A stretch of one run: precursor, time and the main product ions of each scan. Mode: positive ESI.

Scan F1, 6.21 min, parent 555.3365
strong (>30%): 109.1014 117.0682 147.1157 203.1719 259.1648 289.1519 300.1869 323.1580 366.2220 411.0737 412.0679 509.2687 510.2842 514.3610

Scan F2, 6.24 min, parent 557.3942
strong (>30%): 259.1682 289.1516 411.0655 412.0835 413.0661 554.3708 555.3603
medium (5-30%): 200.0722 233.0891 291.1022 361.3091 363.2106 519.2663 554.3005

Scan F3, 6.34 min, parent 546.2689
strong (>30%): 109.0993 203.1407 237.0984 262.9157 301.1394 340.1810 380.6885 405.1565 428.2471 449.1835 457.2860 485.2678 488.2798 544.3297

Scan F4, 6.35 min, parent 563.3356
strong (>30%): 106.0650 170.0735 226.9465 237.1290 238.9437 329.2254 346.1684 401.2840 434.2266 478.7984 494.2811 517.1271 543.3695 561.3248

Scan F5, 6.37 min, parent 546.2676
strong (>30%): 129.9832 135.1131 145.0972 174.1514 177.0895 275.1592 276.0612 295.2142 307.2027 335.2212 371.6825 463.2572 471.2762 484.2435

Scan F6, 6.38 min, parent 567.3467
strong (>30%): 151.1131 167.0861 173.0737 184.0747 227.9516 283.1361 294.2404 315.1296 336.1911 427.9656 507.3280 526.3818 564.3311 565.3423

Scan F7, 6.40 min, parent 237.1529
strong (>30%): 107.0473 125.0580 153.0558
medium (5-30%): 105.0712 109.0327 110.0366 111.0399 115.0527 119.0163 127.0392 138.0297 152.0453 154.0509 202.0896

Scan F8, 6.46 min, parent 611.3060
strong (>30%): 538.2576 539.2704 549.2833 565.2819 567.2961 568.3045
medium (5-30%): 131.0867 179.0644 489.2587 490.2602 550.2848 551.2908 553.3400 579.2508

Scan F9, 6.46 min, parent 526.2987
strong (>30%): 105.0719 123.1114 221.1355 241.1678 258.1547 269.1556 288.9167 289.1536 382.2408 408.2591 422.2354 482.3646 524.3331 524.3945

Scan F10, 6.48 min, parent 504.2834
strong (>30%): 107.0906 109.1017 139.1431 219.0951 233.0287 253.1250 257.1080 283.0972 365.3025 383.2101 443.2363 465.3092 501.2844 502.3130

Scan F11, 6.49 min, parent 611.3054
strong (>30%): 123.1114 175.1464 179.0636 213.1645 288.9098 303.2299 461.1927 494.3355 548.4599 549.2805 550.2838 553.3648 554.3699 567.2886

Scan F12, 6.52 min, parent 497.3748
strong (>30%): 159.0010 177.0026 184.0536 207.0829 251.1778 279.1392 300.9118 304.1693 314.2679 344.8962 405.1129 411.2892 495.2924 495.3538

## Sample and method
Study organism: Scleractinia
Instrument: maXis
Preparation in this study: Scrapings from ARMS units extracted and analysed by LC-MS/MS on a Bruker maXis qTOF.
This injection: setting: coral reef with pH gradient, Papua New Guinea; material: ARMS unit scrapings; method: maXis qTOF LC-MS
Dataset: Papua New Guinea pH gradient ARMS
